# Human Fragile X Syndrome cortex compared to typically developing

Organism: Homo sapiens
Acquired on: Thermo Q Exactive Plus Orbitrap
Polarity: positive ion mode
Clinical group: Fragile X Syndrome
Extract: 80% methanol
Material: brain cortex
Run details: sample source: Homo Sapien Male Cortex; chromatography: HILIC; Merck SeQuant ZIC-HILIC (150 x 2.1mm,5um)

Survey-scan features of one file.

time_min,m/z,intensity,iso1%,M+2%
9.59,379.936,1.2e5,-,-
9.59,261.119,9.3e4,-,-
9.59,266.080,8.4e4,-,-
9.59,319.125,5.2e4,-,-
9.61,338.076,6.3e5,11,-
9.61,215.154,4.1e5,-,-
9.61,344.085,2.6e5,-,-
9.61,162.076,2.3e5,-,-
9.61,187.071,1.4e5,-,-
9.61,270.064,1.3e5,-,-
9.61,279.093,1.2e5,-,-
9.61,712.437,9.7e4,-,-
9.61,131.163,6.3e4,-,-
9.61,183.186,6.2e4,-,-
9.64,230.102,6.1e5,10,-
9.64,621.694,2.8e5,-,-
9.64,502.945,1.7e5,-,-
9.64,126.091,8.6e4,-,-
9.64,398.129,6.3e4,-,-
9.64,278.087,5.3e4,-,-
9.64,140.011,4.8e4,-,-
9.66,221.077,3.2e5,-,-
9.66,593.059,2.6e5,-,-
9.66,293.098,9.1e4,-,-
9.66,402.056,7.5e4,-,-
9.66,428.275,6.9e4,-,-
9.66,263.124,6.8e4,-,-
9.66,126.055,6.0e4,-,-
9.66,213.094,5.9e4,-,-
9.66,276.084,5.7e4,-,-
9.68,176.961,4.7e5,-,-
9.68,146.980,2.9e5,-,-
9.68,217.082,2.4e5,-,-
9.68,459.902,1.9e5,-,-
9.68,103.956,1.3e5,-,-
9.68,660.630,1.1e5,-,-
9.68,828.758,9.6e4,-,-
9.68,158.951,7.4e4,-,-
9.68,566.175,7.1e4,-,-
9.71,592.934,3.0e5,-,-
9.71,144.102,2.0e5,-,-
9.71,248.088,1.8e5,-,-
9.71,268.103,8.6e4,-,-
9.71,706.512,8.3e4,-,-
9.73,219.134,2.6e5,-,-
9.73,203.007,1.7e5,-,-
9.73,336.077,1.7e5,-,-
9.73,362.101,8.4e4,-,-
9.73,120.089,8.0e4,-,-
9.73,117.102,8.0e4,-,-
9.73,161.128,7.5e4,-,-
9.73,259.957,7.5e4,-,-
9.73,145.050,5.7e4,-,-
9.73,316.284,5.7e4,-,-
9.76,109.029,3.8e5,-,-
9.76,306.095,3.3e5,-,-
9.76,209.059,3.2e5,-,-
9.76,290.146,3.1e5,-,-
9.76,592.808,2.7e5,42,-
9.76,679.067,2.0e5,-,-
9.76,677.637,1.5e5,-,-
9.76,283.583,1.3e5,-,-
9.76,284.961,8.8e4,-,-
9.76,161.980,8.7e4,-,-
9.76,286.238,6.9e4,-,-
9.76,271.069,6.8e4,-,-
9.76,177.958,5.9e4,-,-
9.78,416.860,2.7e5,-,-
9.78,256.928,2.2e5,-,-
9.78,336.894,2.0e5,-,-
9.78,131.118,2.0e5,-,-
9.78,262.140,1.5e5,-,-
9.78,200.184,1.4e5,-,-
9.78,223.066,1.3e5,-,-
9.78,438.842,8.1e4,-,-
9.78,233.104,7.6e4,-,-
9.78,233.125,5.3e4,-,-
9.80,245.057,4.9e5,-,-
9.80,593.184,2.1e5,-,-
9.80,380.131,1.2e5,-,-
9.80,578.177,1.1e5,-,-
9.80,677.780,8.5e4,-,-
9.80,678.780,7.2e4,-,-
9.80,161.096,6.4e4,-,-
9.80,594.058,6.4e4,-,-
9.83,267.064,5.6e5,-,-
9.83,215.154,3.3e5,-,-
9.83,237.090,1.4e5,-,-
9.83,224.073,1.3e5,-,-
9.83,578.552,1.1e5,-,-
9.83,198.076,1.1e5,-,-
9.83,638.928,9.2e4,-,-
9.83,376.971,5.3e4,-,-
9.85,278.994,2.1e5,-,-
9.85,97.076,1.3e5,-,-
9.85,357.055,1.0e5,-,-
9.85,286.958,7.3e4,-,-
9.85,143.118,6.8e4,-,-
9.85,241.180,5.8e4,-,-
9.88,112.051,2.2e5,-,-
9.88,336.105,1.8e5,-,-
9.88,678.923,1.5e5,-,-
9.88,223.063,1.1e5,-,-
9.88,152.071,8.1e4,-,-
9.88,110.060,7.6e4,-,-
9.88,285.121,6.3e4,-,-
9.88,97.992,6.2e4,-,-
9.90,260.197,6.5e5,16,-
9.90,710.507,2.3e5,-,-
9.90,679.209,1.6e5,-,-
9.90,139.039,1.2e5,-,-
9.90,225.016,9.8e4,-,-
9.90,463.095,8.3e4,-,-
9.90,280.990,7.9e4,-,-
9.90,261.030,7.4e4,-,-
9.90,218.125,6.5e4,-,-
9.90,160.043,6.3e4,-,-
9.92,621.193,4.8e5,-,-
9.92,243.026,4.6e5,-,-
9.92,324.059,4.1e5,-,-
9.92,447.067,3.0e5,-,-
9.92,621.944,1.8e5,-,-
9.92,710.650,1.6e5,-,-
9.92,133.101,7.0e4,-,-
9.95,215.154,5.2e5,-,-
9.95,273.037,3.3e5,-,-
9.95,621.819,2.3e5,-,-
9.95,578.302,2.0e5,-,-
9.95,594.560,1.9e5,-,-
9.95,766.930,1.0e5,-,-
9.95,213.160,9.7e4,-,-
9.95,830.586,8.4e4,-,-
9.95,212.085,8.0e4,-,-
9.97,237.016,4.6e5,-,-
9.97,828.423,2.7e5,-,-
9.97,578.427,2.3e5,-,-
9.97,766.621,2.1e5,-,-
9.97,198.097,1.3e5,-,-
9.97,660.915,1.3e5,-,-
9.97,594.183,1.2e5,-,-
9.97,111.044,1.0e5,-,-
9.97,316.079,8.8e4,-,-
10.00,313.029,3.8e5,-,-
10.00,140.995,1.3e5,-,-
10.00,310.095,9.0e4,-,-
10.00,324.217,8.6e4,-,-
10.00,191.010,7.1e4,-,-
10.02,304.161,6.2e5,-,-
10.02,104.118,5.2e5,-,-
10.02,359.084,4.2e5,-,-
10.02,205.082,3.1e5,-,-
10.02,276.155,2.7e5,-,-
10.02,122.027,2.0e5,-,-
10.02,382.100,2.0e5,-,-
10.02,594.434,1.7e5,-,-
10.02,677.494,1.6e5,-,-
10.02,562.154,1.4e5,-,-
10.02,660.628,1.2e5,-,-
10.04,103.062,3.3e5,-,-
10.04,191.066,2.6e5,-,-
10.04,508.003,2.3e5,-,-
10.04,120.081,2.3e5,-,-
10.04,661.057,2.1e5,-,-
10.04,348.070,2.0e5,-,-
10.04,120.066,1.8e5,-,-
10.04,274.014,1.6e5,-,-
10.04,706.224,1.5e5,-,-
10.04,405.161,1.3e5,-,-
10.04,148.097,9.3e4,-,-
10.04,101.071,7.6e4,-,-
10.04,158.027,7.4e4,-,-
10.07,828.088,4.4e5,-,-
10.07,176.038,3.8e5,-,-
10.07,827.921,3.0e5,105,-
10.07,621.068,2.9e5,-,-
10.07,179.048,2.2e5,-,-
10.07,129.066,2.0e5,-,-
10.07,383.115,1.5e5,-,-
10.07,259.113,1.4e5,-,-
10.07,301.017,1.2e5,-,-
10.07,172.116,1.1e5,-,-
10.07,708.860,8.7e4,-,-
10.09,405.009,5.9e5,-,-
10.09,621.569,4.9e5,-,-
10.09,709.647,3.8e5,-,-
10.09,310.087,2.6e5,-,-
10.09,484.116,2.2e5,-,-
10.09,200.201,1.5e5,-,-
10.09,584.088,1.5e5,-,-
10.09,233.059,1.2e5,-,-
10.09,319.113,1.1e5,-,-
10.09,182.084,1.0e5,-,-
10.09,97.029,9.9e4,-,-
10.09,213.048,8.0e4,-,-
10.11,309.094,6.1e5,-,-
10.11,291.130,5.3e5,-,-
10.11,122.081,3.5e5,-,-
10.11,592.808,2.7e5,-,-
10.11,234.077,2.5e5,-,-
10.11,422.035,1.9e5,-,-
10.11,305.085,1.9e5,-,-
10.11,244.079,1.5e5,-,-
10.11,334.124,1.4e5,-,-
10.11,235.129,1.0e5,-,-
10.14,244.066,2.7e5,-,-
10.14,104.142,2.3e5,-,-
10.14,104.114,2.3e5,-,-
10.14,679.352,2.1e5,-,-
10.14,104.098,1.6e5,-,-
10.14,452.151,1.4e5,-,-
10.14,104.088,1.4e5,-,-
10.14,417.377,1.3e5,-,-
10.14,281.030,1.2e5,-,-
10.14,303.047,1.0e5,-,-
10.14,104.091,8.8e4,-,-
10.14,589.044,7.4e4,-,-
10.14,109.101,6.8e4,-,-
10.16,104.112,5.4e5,-,-
10.16,294.112,2.4e5,-,-
10.16,660.772,1.8e5,-,-
10.16,269.211,1.3e5,-,-
10.16,594.559,1.3e5,-,-
10.16,475.203,1.2e5,-,-
10.16,262.051,7.8e4,-,-
10.19,205.118,4.1e5,-,-
10.19,122.071,2.4e5,-,-
10.19,712.220,1.4e5,-,-
10.19,744.081,1.1e5,-,-
10.19,146.081,8.8e4,-,-
10.21,408.161,2.6e5,-,-
10.21,664.539,1.5e5,-,-
10.21,633.176,1.2e5,-,-
10.21,538.167,1.1e5,-,-
10.21,171.138,1.1e5,-,-
10.21,345.052,9.9e4,-,-
10.23,265.112,5.2e5,-,-
10.23,237.164,1.8e5,-,-
10.23,346.125,1.5e5,-,-
10.23,118.065,1.2e5,-,-
10.23,107.071,8.6e4,-,-
10.23,286.958,6.9e4,-,-
10.26,352.117,4.5e5,-,-
10.26,386.047,2.0e5,-,-
10.26,711.864,1.4e5,-,-
10.26,136.039,1.1e5,-,-
10.26,375.114,1.1e5,-,-
10.26,280.162,9.6e4,-,-
10.28,617.823,1.8e5,-,-
10.28,766.775,1.3e5,-,-
10.28,592.808,1.1e5,-,-
10.28,85.048,7.0e4,-,-
10.31,245.077,9.3e4,-,-
10.31,465.051,8.9e4,-,-
10.31,404.202,8.0e4,-,-
10.31,128.107,7.4e4,-,-
10.31,156.102,5.8e4,-,-
10.33,287.087,6.0e5,15,-
10.33,632.173,3.4e5,-,-
10.33,298.052,2.7e5,-,-
10.33,664.807,1.4e5,-,-
10.33,144.048,1.2e5,-,-
10.33,278.063,9.0e4,-,-
10.33,80.050,7.7e4,-,-
10.35,449.077,4.9e5,16,-
10.35,225.016,3.1e5,-,-
10.35,241.082,2.0e5,-,-
10.35,124.087,8.9e4,-,-
10.35,378.186,8.9e4,-,-
10.35,140.995,6.7e4,-,-
10.35,581.193,5.9e4,-,-
10.38,127.039,5.1e5,-,-
10.38,158.045,3.8e5,-,-
10.38,269.077,2.9e5,-,-
10.38,207.005,2.2e5,-,-
10.38,132.089,1.2e5,-,-
10.38,205.086,9.7e4,-,-
10.38,471.085,9.0e4,-,-
10.38,766.697,8.9e4,-,-
10.38,284.961,6.9e4,-,-
10.38,136.084,6.9e4,-,-
10.38,195.076,6.4e4,-,-
10.38,210.197,6.1e4,-,-
10.40,243.074,8.7e4,-,-
10.40,109.029,8.4e4,-,-
10.40,193.134,6.6e4,-,-
10.43,242.642,3.8e5,28,-
10.43,116.107,9.1e4,-,-
10.43,679.209,7.4e4,-,-
10.43,373.322,6.7e4,-,-
10.43,664.875,6.7e4,-,-
10.43,114.128,6.2e4,-,-
10.45,190.107,1.4e5,-,-
10.45,212.091,1.3e5,-,-
10.45,187.000,8.6e4,-,-
10.45,125.071,7.0e4,-,-
10.45,142.123,5.6e4,-,-
10.47,172.108,8.8e4,-,-
10.47,159.149,7.8e4,-,-
10.47,286.958,7.0e4,-,-
10.47,89.071,6.9e4,-,-
10.47,212.118,6.6e4,-,-
10.50,299.085,1.2e5,-,-
10.50,291.082,9.3e4,-,-
10.50,262.139,9.1e4,-,-
10.50,146.081,5.4e4,-,-
10.52,265.008,5.9e4,-,-
10.55,621.819,7.9e4,-,-
10.55,244.081,6.3e4,-,-
10.55,81.045,5.5e4,-,-
10.57,262.092,4.5e5,-,-
10.57,102.128,1.2e5,-,-
10.57,144.066,1.2e5,-,-
10.57,204.147,1.1e5,-,-
10.57,395.123,9.2e4,-,-
10.57,142.086,5.6e4,-,-
10.57,313.064,4.7e4,-,-
10.60,194.085,2.1e5,-,-
10.60,142.948,1.1e5,-,-
10.60,305.001,7.9e4,-,-
10.60,307.150,5.4e4,-,-
10.60,134.118,5.1e4,-,-
10.60,276.155,4.4e4,-,-
10.62,283.019,4.3e5,-,-
10.62,330.073,1.1e5,-,-
10.62,304.161,9.0e4,-,-
10.62,339.014,8.9e4,-,-
10.62,755.050,6.1e4,-,-
10.62,203.140,5.6e4,-,-
10.62,365.105,4.7e4,-,-
10.62,199.169,4.7e4,-,-
10.64,933.773,7.6e4,-,-
10.64,72.045,5.5e4,-,-
10.64,253.216,5.0e4,-,-
10.67,424.084,6.9e4,-,-
10.67,140.011,5.8e4,-,-
10.67,105.070,4.4e4,-,-
10.69,188.176,1.4e5,-,-
10.69,360.996,4.9e4,-,-
10.69,114.055,3.9e4,-,-
10.69,74.099,3.5e4,-,-
10.72,355.019,7.9e4,-,-
10.72,122.027,6.9e4,-,-
10.72,279.101,6.8e4,-,-
10.72,125.107,5.8e4,-,-
10.72,113.071,5.2e4,-,-
10.74,711.934,9.3e4,-,-
10.74,484.117,8.6e4,-,-
10.74,669.079,7.0e4,-,-
10.74,277.199,6.1e4,-,-
10.77,129.139,9.7e4,-,-
10.77,172.170,7.1e4,-,-
10.77,109.102,6.5e4,-,-
10.77,110.060,5.6e4,-,-
10.77,256.263,5.2e4,-,-
10.77,664.807,4.7e4,-,-
10.79,635.142,6.1e5,25,10
10.79,238.038,1.8e5,-,-
10.79,122.089,1.0e5,-,-
10.79,260.197,1.0e5,-,-
10.79,331.113,9.2e4,-,-
10.79,232.165,8.9e4,-,-
10.81,657.122,6.7e4,-,-
10.81,157.134,6.5e4,-,-
10.81,590.089,6.2e4,-,-
10.84,203.223,2.8e5,-,-
10.84,308.082,1.2e5,-,-
10.84,250.051,8.9e4,-,-
10.84,161.980,5.3e4,-,-
10.86,146.165,2.1e5,-,-
10.86,76.076,1.7e5,-,-
10.86,259.092,1.4e5,-,-
10.86,651.113,8.7e4,-,-
10.86,248.076,8.2e4,-,-
10.86,101.116,3.8e4,-,-
10.89,285.069,1.0e5,-,-
10.89,304.079,6.3e4,-,-
10.89,116.062,5.8e4,-,-
10.89,271.143,5.8e4,-,-
10.89,556.138,5.0e4,-,-
10.91,263.087,4.3e5,11,-
10.91,172.116,8.2e4,-,-
10.91,94.066,7.3e4,-,-
10.91,705.222,7.0e4,-,-
10.91,369.224,6.8e4,-,-
10.91,179.126,6.6e4,-,-
10.91,103.956,5.8e4,-,-
10.91,156.138,5.8e4,-,-
10.91,177.958,5.0e4,-,-
10.91,143.118,5.0e4,-,-
10.91,128.954,4.3e4,-,-
10.91,81.070,4.1e4,-,-
10.94,298.187,2.0e5,-,-
10.94,159.157,5.9e4,-,-
10.94,100.025,5.6e4,-,-
10.94,659.748,5.4e4,-,-
10.94,143.154,4.7e4,-,-
10.94,212.212,4.2e4,-,-
10.96,188.116,1.6e5,-,-
10.96,375.223,1.4e5,-,-
10.96,240.142,5.2e4,-,-
